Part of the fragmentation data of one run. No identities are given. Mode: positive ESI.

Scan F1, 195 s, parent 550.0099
113.962 = 753
115.959 = 2162
116.961 = 1332
133.970 = 869
299.929 = 830
457.179 = 734
457.283 = 695
494.684 = 830
499.778 = 656
526.500 = 772
526.996 = 10000
527.493 = 1467
538.006 = 927
538.495 = 714

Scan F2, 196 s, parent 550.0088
115.959 = 1833
133.971 = 1312
247.931 = 511
262.837 = 381
407.910 = 391
466.978 = 551
473.993 = 391
525.988 = 481
526.995 = 10000
527.140 = 411
527.491 = 2234
527.998 = 712
528.992 = 742
538.505 = 771

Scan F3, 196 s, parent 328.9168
147.010 = 1586
172.867 = 2864
178.976 = 1938
190.871 = 2864
208.885 = 5420
211.996 = 1586
226.889 = 5332
246.867 = 3569
254.891 = 6167
264.872 = 3657
268.069 = 1718
280.885 = 2070
282.886 = 10000
311.316 = 1718

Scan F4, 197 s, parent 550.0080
115.959 = 2944
133.969 = 2961
134.961 = 550
360.166 = 567
383.853 = 727
408.969 = 851
506.472 = 620
509.338 = 603
512.847 = 815
526.991 = 10000
527.492 = 3901
538.497 = 1294
545.976 = 692
548.496 = 550

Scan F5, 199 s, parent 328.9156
190.882 = 2117
200.858 = 807
201.867 = 1170
208.883 = 1337
218.872 = 1142
226.893 = 2423
254.889 = 2117
264.877 = 4458
280.915 = 807
282.884 = 10000
283.883 = 891
284.898 = 891
303.916 = 2229
305.909 = 1142

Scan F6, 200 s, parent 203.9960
79.948 = 1405
101.094 = 1044
111.116 = 1205
112.989 = 1085
121.965 = 10000
123.963 = 1566
126.060 = 1445
131.962 = 1847
132.957 = 1445
163.967 = 1165
171.070 = 1326
173.983 = 1405
176.022 = 1326
180.972 = 1044

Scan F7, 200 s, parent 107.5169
85.052 = 7807
86.007 = 7321
86.997 = 8293
88.006 = 3171
90.945 = 8536
95.010 = 10000
96.010 = 6343
97.003 = 6586
102.011 = 8050

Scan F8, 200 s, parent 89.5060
76.083 = 114
77.998 = 887
86.005 = 872
87.003 = 10000
87.082 = 102
87.104 = 117

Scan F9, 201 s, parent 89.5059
77.972 = 130
77.996 = 972
78.014 = 155
82.995 = 327
86.007 = 1031
87.003 = 10000

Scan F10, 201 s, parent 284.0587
97.100 = 1014
114.968 = 909
136.078 = 1014
197.020 = 1364
203.867 = 909
217.011 = 909
222.163 = 1399
222.993 = 1189
226.825 = 1119
241.889 = 1049
243.032 = 1538
261.044 = 10000
279.038 = 1259
279.057 = 1224

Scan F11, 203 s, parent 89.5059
77.998 = 1184
82.994 = 115
86.005 = 1433
87.003 = 10000
87.048 = 130
88.003 = 103

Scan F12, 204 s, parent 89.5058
77.997 = 1764
82.996 = 263
85.003 = 166
86.005 = 1483
87.003 = 10000

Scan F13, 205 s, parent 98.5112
77.997 = 836
78.993 = 186
82.993 = 215
86.004 = 630
87.003 = 10000
88.003 = 167
90.005 = 267
90.947 = 143
95.009 = 401
95.977 = 210
96.008 = 5806
96.960 = 153

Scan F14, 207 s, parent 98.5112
77.998 = 913
86.005 = 263
87.003 = 10000
87.066 = 153
90.929 = 167
90.947 = 253
95.010 = 502
96.008 = 6904
97.008 = 483

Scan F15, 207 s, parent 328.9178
190.872 = 1891
192.997 = 1807
208.889 = 1891
226.879 = 1638
226.901 = 2354
236.879 = 1597
245.048 = 1807
245.221 = 1681
264.874 = 5293
270.874 = 1765
280.897 = 1807
282.883 = 10000
287.985 = 1512
305.903 = 3823

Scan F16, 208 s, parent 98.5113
77.001 = 160
77.997 = 611
80.935 = 112
82.994 = 325
86.005 = 684
86.094 = 179
87.003 = 10000
90.947 = 407
95.013 = 112
96.008 = 6304
96.081 = 160
97.001 = 272

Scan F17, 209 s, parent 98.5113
77.997 = 1583
82.951 = 177
86.005 = 1223
86.950 = 189
87.003 = 9668
88.004 = 497
95.010 = 714
96.008 = 10000
97.009 = 349

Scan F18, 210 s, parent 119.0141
75.953 = 1971
85.000 = 3942
97.948 = 4085
100.045 = 6479
105.010 = 3097
108.007 = 7745
112.953 = 1830
112.980 = 4085
113.961 = 3379
116.019 = 3521
117.012 = 10000
117.045 = 4506
119.016 = 4506

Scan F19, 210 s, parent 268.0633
90.976 = 927
97.099 = 960
115.965 = 894
117.070 = 894
154.982 = 894
170.025 = 1027
209.934 = 1159
223.087 = 1622
236.975 = 1060
244.030 = 2915
245.046 = 10000
246.903 = 994
263.045 = 994
265.073 = 894

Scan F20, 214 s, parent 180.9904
95.971 = 1077
97.967 = 4216
102.968 = 767
111.968 = 1843
113.966 = 2900
129.982 = 803
131.974 = 1460
139.963 = 3140
141.958 = 6514
157.975 = 2554
159.969 = 10000
163.099 = 730
163.132 = 785
177.978 = 1132

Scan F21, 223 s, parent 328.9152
190.876 = 6006
208.883 = 2451
220.890 = 1660
225.132 = 1660
226.895 = 3875
228.875 = 2372
236.880 = 1462
245.050 = 1581
246.863 = 1462
264.877 = 2213
275.055 = 1621
282.884 = 10000
304.898 = 1937
305.896 = 2490

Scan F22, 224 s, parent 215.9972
132.958 = 2544
133.937 = 1552
150.971 = 2585
153.972 = 1681
155.940 = 2284
155.977 = 5864
173.957 = 1982
173.984 = 10000
174.978 = 3318
191.974 = 2069
191.995 = 5171
193.996 = 1982
209.989 = 2715
215.993 = 1810

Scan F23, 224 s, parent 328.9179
188.920 = 1469
189.033 = 1189
190.874 = 1573
192.015 = 1433
204.881 = 1573
218.875 = 1678
226.893 = 2028
236.884 = 1958
249.065 = 1154
254.887 = 1958
264.873 = 4160
282.886 = 10000
283.884 = 1538
305.896 = 3076

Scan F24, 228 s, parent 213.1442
125.988 = 580
127.030 = 537
131.930 = 376
144.001 = 494
145.043 = 1558
150.973 = 515
167.924 = 365
177.086 = 397
190.968 = 387
190.985 = 408
191.969 = 408
195.129 = 1600
209.979 = 505
213.143 = 10000

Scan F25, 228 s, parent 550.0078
115.960 = 1445
337.336 = 489
435.734 = 383
453.949 = 383
459.502 = 457
462.732 = 383
467.834 = 606
509.070 = 468
518.216 = 457
522.024 = 393
525.990 = 1063
526.944 = 754
526.994 = 10000
527.496 = 2881

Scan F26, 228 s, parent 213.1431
117.895 = 473
129.046 = 654
132.959 = 485
142.958 = 412
145.044 = 1527
149.944 = 654
150.980 = 449
155.072 = 606
170.961 = 424
172.957 = 848
179.100 = 509
195.132 = 1176
197.116 = 873
213.145 = 10000

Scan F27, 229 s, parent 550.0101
113.963 = 835
115.957 = 1287
133.970 = 3567
219.141 = 835
226.023 = 767
229.928 = 1151
252.804 = 970
427.005 = 767
460.800 = 835
498.484 = 767
517.999 = 812
526.991 = 10000
527.495 = 1422
538.495 = 1715

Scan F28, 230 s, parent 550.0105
74.931 = 541
115.958 = 1020
133.971 = 1252
166.938 = 649
183.952 = 587
321.927 = 587
326.860 = 634
419.924 = 757
438.066 = 618
470.983 = 603
526.992 = 10000
527.504 = 1561
536.985 = 1097
539.497 = 634

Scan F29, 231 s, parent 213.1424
84.957 = 1382
102.970 = 941
113.959 = 1059
131.929 = 1912
132.959 = 1941
143.994 = 3501
147.152 = 1030
170.963 = 1118
172.959 = 1177
173.984 = 1030
193.061 = 1177
195.133 = 1206
196.137 = 883
213.143 = 10000

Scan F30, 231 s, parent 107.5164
86.005 = 10000
88.928 = 1428
89.058 = 2739
95.009 = 3452
96.012 = 4048
97.968 = 1666
99.003 = 3096

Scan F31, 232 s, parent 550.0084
115.959 = 1259
133.971 = 891
151.981 = 394
229.918 = 505
299.926 = 454
343.911 = 351
489.888 = 377
525.993 = 753
526.509 = 454
526.996 = 10000
527.492 = 1884
537.002 = 479
537.501 = 557
538.499 = 908

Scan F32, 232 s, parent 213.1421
84.957 = 1098
111.032 = 1216
125.984 = 1451
131.929 = 1647
144.003 = 1098
148.974 = 3137
149.943 = 1686
149.984 = 1412
150.968 = 2744
172.023 = 1098
172.957 = 1530
190.976 = 1255
195.125 = 2118
213.141 = 10000

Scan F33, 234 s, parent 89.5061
77.001 = 161
77.996 = 787
86.005 = 1119
87.003 = 10000

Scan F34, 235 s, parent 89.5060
77.976 = 113
77.998 = 773
81.998 = 167
86.006 = 855
86.906 = 104
87.003 = 10000

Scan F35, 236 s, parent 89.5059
77.997 = 603
82.995 = 306
86.004 = 669
87.003 = 10000

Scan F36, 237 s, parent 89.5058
77.997 = 753
86.004 = 757
87.003 = 10000

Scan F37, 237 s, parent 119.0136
76.933 = 3045
88.022 = 5799
90.004 = 3479
96.004 = 4927
98.952 = 2464
99.948 = 4495
103.020 = 4785
108.014 = 7248
112.974 = 5218
116.030 = 5944
117.000 = 3335
117.018 = 10000

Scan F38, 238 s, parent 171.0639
78.993 = 1016
102.013 = 1016
130.009 = 3672
130.992 = 1133
131.932 = 2539
131.973 = 1094
142.971 = 1406
143.119 = 1328
148.017 = 1211
149.937 = 1992
149.967 = 1602
151.953 = 1289
167.015 = 1016
171.064 = 10000

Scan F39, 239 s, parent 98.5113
77.000 = 330
77.998 = 518
78.998 = 110
86.005 = 555
86.885 = 199
87.003 = 9941
87.068 = 173
88.952 = 168
90.929 = 157
90.944 = 466
95.012 = 529
96.009 = 10000
97.008 = 168

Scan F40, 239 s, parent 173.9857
129.995 = 1508
131.929 = 3254
132.959 = 7021
142.956 = 3254
149.940 = 5200
149.990 = 1746
150.014 = 5952
150.971 = 5952
151.938 = 1865
155.973 = 3889
156.978 = 1707
157.125 = 1904
167.951 = 1548
173.984 = 10000

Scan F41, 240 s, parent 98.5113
77.001 = 119
77.996 = 439
78.998 = 137
82.997 = 370
86.006 = 749
86.938 = 192
87.003 = 10000
89.013 = 137
90.010 = 288
90.947 = 507
94.013 = 128
95.011 = 671
95.974 = 201
96.009 = 6270

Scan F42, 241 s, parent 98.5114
77.001 = 305
77.997 = 349
82.994 = 121
86.006 = 669
86.040 = 155
87.003 = 10000
87.108 = 126
90.005 = 145
90.945 = 247
94.991 = 199
95.011 = 499
95.124 = 155
96.008 = 7524

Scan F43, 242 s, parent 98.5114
77.002 = 128
77.997 = 884
85.948 = 111
86.006 = 586
87.003 = 10000
90.946 = 316
95.010 = 641
95.028 = 107
96.009 = 6440
97.008 = 191

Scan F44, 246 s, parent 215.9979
132.959 = 6484
149.942 = 1724
150.965 = 5586
151.937 = 5723
155.106 = 1793
155.969 = 2413
163.036 = 1862
164.018 = 2345
173.986 = 10000
182.974 = 2000
183.001 = 2275
191.971 = 4346
191.997 = 6416
192.983 = 3862

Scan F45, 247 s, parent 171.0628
126.089 = 1053
127.059 = 1390
129.934 = 1090
130.006 = 2444
131.932 = 1954
147.012 = 940
147.947 = 977
147.967 = 1203
148.021 = 1428
148.979 = 1542
149.003 = 3384
154.954 = 1015
167.014 = 1015
171.064 = 10000

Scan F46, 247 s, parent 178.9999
91.052 = 5209
95.976 = 7709
101.066 = 8333
132.004 = 5209
137.921 = 5000
139.964 = 5833
149.979 = 4585
150.983 = 4376
156.973 = 6042
157.057 = 8546
161.140 = 6879
175.978 = 4585
177.058 = 4585
179.003 = 10000

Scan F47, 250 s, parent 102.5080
79.018 = 1000
88.022 = 10000
91.029 = 1185
97.004 = 555
97.027 = 2629

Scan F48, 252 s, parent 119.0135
76.932 = 6944
78.928 = 6663
94.010 = 10000
94.941 = 5554
97.010 = 3889
108.013 = 6663
117.013 = 6111
119.012 = 7777

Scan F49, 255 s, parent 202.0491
115.978 = 2480
116.974 = 2720
123.973 = 1600
131.976 = 1840
133.988 = 1801
150.979 = 1440
155.974 = 2040
158.987 = 1281
159.967 = 1600
160.965 = 5962
177.960 = 2360
177.983 = 10000
179.969 = 1440
202.050 = 8198

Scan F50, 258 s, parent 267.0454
99.970 = 1244
113.966 = 1531
116.964 = 1531
145.070 = 1578
149.987 = 1436
167.001 = 1292
173.953 = 1388
188.992 = 1483
226.029 = 2440
236.135 = 1339
244.003 = 1866
245.042 = 10000
251.187 = 1962
263.237 = 1292

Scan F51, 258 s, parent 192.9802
107.959 = 2952
116.963 = 2008
135.044 = 1311
146.974 = 1968
148.993 = 1721
151.950 = 4138
153.978 = 2336
162.963 = 1516
164.987 = 8770
169.962 = 5410
170.949 = 1721
171.987 = 1681
173.984 = 1271
192.981 = 10000

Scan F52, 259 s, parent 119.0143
94.943 = 4373
108.013 = 10000
108.916 = 3438
113.942 = 2812
113.962 = 7654
116.009 = 5154
117.016 = 2967
119.015 = 8124

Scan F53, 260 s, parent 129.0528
112.954 = 5107
114.971 = 6172
117.004 = 9575
117.935 = 2340
118.004 = 9575
118.943 = 4043
118.966 = 7021
119.971 = 5317
126.012 = 7021
126.029 = 10000
129.051 = 8296

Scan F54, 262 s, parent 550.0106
115.959 = 1617
133.970 = 1064
134.967 = 404
321.928 = 415
480.947 = 425
501.061 = 394
526.000 = 830
526.993 = 10000
527.497 = 1511
527.994 = 617
528.987 = 553
537.995 = 574
538.496 = 596
539.487 = 457

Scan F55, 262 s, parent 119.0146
96.939 = 2322
97.018 = 8928
107.015 = 5712
108.005 = 5356
108.039 = 10000
108.944 = 5176
110.011 = 5000
112.938 = 5000
112.969 = 5892
113.962 = 4644
114.024 = 5892
116.001 = 4644
117.012 = 2856

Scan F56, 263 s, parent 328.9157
156.868 = 1759
169.873 = 1238
200.864 = 1792
208.895 = 1564
218.881 = 1271
226.896 = 4788
242.857 = 1140
246.861 = 3323
254.888 = 2378
264.875 = 1954
265.910 = 1335
280.881 = 1302
282.887 = 10000
287.066 = 1466

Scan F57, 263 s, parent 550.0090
115.960 = 1309
133.971 = 855
288.951 = 544
411.248 = 453
451.154 = 531
461.753 = 505
462.468 = 440
470.987 = 570
514.543 = 505
526.001 = 1412
526.992 = 10000
527.504 = 1710
538.498 = 1191
545.954 = 596

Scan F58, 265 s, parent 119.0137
80.938 = 8195
94.943 = 10000
97.949 = 5598
98.950 = 2799
99.946 = 5598
101.094 = 4799
108.012 = 7600
112.973 = 4001
113.963 = 3000
117.015 = 7600

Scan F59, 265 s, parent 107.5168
84.041 = 7102
86.003 = 7369
95.013 = 3684
101.956 = 10000

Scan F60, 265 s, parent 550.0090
115.960 = 2871
133.969 = 2473
184.958 = 565
229.924 = 916
247.931 = 595
265.100 = 550
326.781 = 580
341.942 = 580
392.432 = 565
490.050 = 580
526.995 = 10000
527.495 = 1298
527.991 = 595
538.511 = 687

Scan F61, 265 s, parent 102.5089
79.019 = 2566
88.022 = 10000
97.027 = 2793
100.033 = 906

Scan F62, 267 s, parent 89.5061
77.997 = 699
86.005 = 657
86.975 = 142
87.003 = 10000

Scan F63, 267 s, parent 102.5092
79.018 = 1946
84.960 = 1267
88.022 = 10000
91.024 = 1538
97.028 = 4841

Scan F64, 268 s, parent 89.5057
77.998 = 695
81.894 = 146
82.995 = 127
86.005 = 1500
87.003 = 10000

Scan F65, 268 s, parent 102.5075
74.939 = 508
79.014 = 4111
88.022 = 10000
97.028 = 5806
98.999 = 975

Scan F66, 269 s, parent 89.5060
77.997 = 859
86.006 = 886
87.003 = 10000

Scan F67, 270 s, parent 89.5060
77.997 = 951
82.995 = 234
86.005 = 577
87.003 = 10000

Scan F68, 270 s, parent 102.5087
79.016 = 4856
84.079 = 526
88.022 = 10000
88.109 = 287
90.946 = 1053
97.028 = 4187
100.033 = 622

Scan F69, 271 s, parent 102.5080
74.935 = 737
79.016 = 6958
88.021 = 7466
91.002 = 1245
91.028 = 1428
93.924 = 645
97.028 = 10000

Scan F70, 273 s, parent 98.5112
77.997 = 1195
78.999 = 103
82.996 = 141
86.004 = 794
87.003 = 10000
87.118 = 128
88.001 = 128
90.946 = 414
95.010 = 285
96.009 = 6182
97.009 = 356

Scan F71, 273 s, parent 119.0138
80.934 = 2626
85.947 = 2626
94.942 = 3127
100.061 = 2876
107.017 = 3752
108.013 = 10000
108.042 = 2001
111.982 = 2251
117.013 = 3501

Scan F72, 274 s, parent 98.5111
74.952 = 105
77.955 = 232
77.999 = 732
82.993 = 114
86.005 = 737
87.003 = 10000
88.005 = 373
90.946 = 456
95.983 = 132
96.008 = 7954
97.011 = 114

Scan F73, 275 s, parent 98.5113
75.953 = 124
76.996 = 128
77.997 = 271
82.995 = 276
86.004 = 618
87.003 = 10000
88.006 = 143
88.020 = 128
88.951 = 128
90.947 = 314
95.010 = 608
96.008 = 7930
96.996 = 143
97.011 = 375

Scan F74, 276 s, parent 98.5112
77.997 = 1318
82.000 = 166
82.994 = 256
86.005 = 1110
87.003 = 10000
87.052 = 156
88.004 = 498
88.021 = 213
90.945 = 270
94.009 = 166
94.972 = 270
95.010 = 379
96.009 = 7402
97.009 = 228

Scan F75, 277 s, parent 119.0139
76.932 = 2286
87.043 = 3046
94.944 = 2571
96.938 = 1714
103.952 = 2191
104.037 = 2666
108.014 = 10000
117.013 = 3429
117.043 = 2571

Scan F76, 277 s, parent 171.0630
88.957 = 1260
117.003 = 1504
129.937 = 1342
130.008 = 4065
130.958 = 1138
147.984 = 1423
148.977 = 1666
149.935 = 2195
150.014 = 1870
153.979 = 1626
159.051 = 1504
159.971 = 1301
167.013 = 2561
171.063 = 10000

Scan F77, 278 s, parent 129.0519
83.050 = 4255
86.096 = 4040
88.077 = 4891
100.008 = 7867
102.088 = 3828
110.019 = 5106
110.097 = 6381
115.938 = 5530
117.007 = 8722
118.941 = 5957
129.056 = 10000

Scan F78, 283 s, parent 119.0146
89.962 = 3333
90.948 = 4782
106.038 = 4639
107.020 = 5796
112.978 = 6232
113.965 = 10000

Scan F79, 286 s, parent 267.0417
121.084 = 1333
142.976 = 2178
154.031 = 1111
155.976 = 1111
159.957 = 1111
169.989 = 1022
172.989 = 1378
195.097 = 1555
222.091 = 1111
224.937 = 2000
244.023 = 1823
244.952 = 1378
245.050 = 10000
246.070 = 1289

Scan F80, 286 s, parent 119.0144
76.936 = 2421
80.940 = 3473
90.945 = 1894
92.047 = 1474
93.946 = 2948
94.945 = 3051
100.069 = 2736
101.005 = 3473
105.933 = 2736
108.016 = 3473
109.026 = 4211
113.964 = 9053
117.013 = 5264
119.014 = 10000

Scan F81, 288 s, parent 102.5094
78.999 = 669
79.017 = 2408
84.956 = 936
88.024 = 10000
89.020 = 1171
91.951 = 1070
97.027 = 6021
100.038 = 1171
100.994 = 1037

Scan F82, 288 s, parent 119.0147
76.931 = 2770
90.942 = 1847
91.951 = 6308
98.949 = 3539
100.101 = 2462
106.023 = 3233
108.015 = 10000
113.960 = 6924
117.017 = 4770
119.011 = 6924

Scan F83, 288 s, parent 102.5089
79.019 = 4443
85.064 = 854
87.004 = 1367
88.022 = 10000
88.126 = 1239
90.109 = 513
90.943 = 1196
97.027 = 5942
97.115 = 1196
99.006 = 1154
100.030 = 1239

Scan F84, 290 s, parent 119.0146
85.004 = 7450
94.942 = 3832
101.097 = 5320
108.014 = 10000
108.941 = 4042
115.029 = 7236
117.013 = 6172
119.013 = 4683

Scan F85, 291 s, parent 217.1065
99.049 = 1293
122.843 = 1570
132.958 = 4370
133.922 = 800
144.985 = 984
146.994 = 1169
155.976 = 769
173.984 = 5200
174.956 = 3047
177.082 = 923
194.986 = 1108
199.204 = 1415
210.999 = 800
217.107 = 10000

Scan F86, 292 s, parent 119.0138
76.931 = 1613
77.997 = 2797
89.965 = 3225
94.940 = 2150
97.014 = 3012
108.015 = 10000
113.965 = 3119
116.006 = 1506
116.020 = 3119
117.015 = 7743

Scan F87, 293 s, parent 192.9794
101.967 = 1223
133.068 = 1703
135.042 = 3538
148.987 = 3101
150.937 = 1877
151.951 = 5767
153.948 = 3362
164.985 = 5767
168.970 = 1398
169.958 = 5806
170.962 = 1659
171.962 = 2883
171.993 = 1877
192.978 = 10000

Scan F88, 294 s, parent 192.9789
133.087 = 2656
135.038 = 3359
148.988 = 5547
150.961 = 2734
151.948 = 3125
152.959 = 4141
153.979 = 2188
164.986 = 10000
166.083 = 2188
168.945 = 2109
169.959 = 6562
170.008 = 2578
181.981 = 2344
192.978 = 6094

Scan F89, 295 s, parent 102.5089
79.017 = 4873
88.022 = 10000
90.947 = 818
97.029 = 3552
99.024 = 786
100.030 = 755

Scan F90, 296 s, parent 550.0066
74.933 = 768
115.959 = 4121
133.971 = 3044
151.982 = 726
184.944 = 1285
241.055 = 656
267.047 = 601
506.985 = 712
525.995 = 1564
526.494 = 824
526.992 = 10000
527.498 = 4133
527.996 = 880
538.510 = 1509

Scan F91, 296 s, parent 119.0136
76.934 = 1512
80.106 = 1395
91.025 = 4650
94.943 = 2674
100.076 = 2558
106.021 = 4187
108.017 = 10000
115.960 = 3488
116.024 = 2674
117.016 = 3488
119.010 = 3488

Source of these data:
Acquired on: maXis
Run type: blank
Study: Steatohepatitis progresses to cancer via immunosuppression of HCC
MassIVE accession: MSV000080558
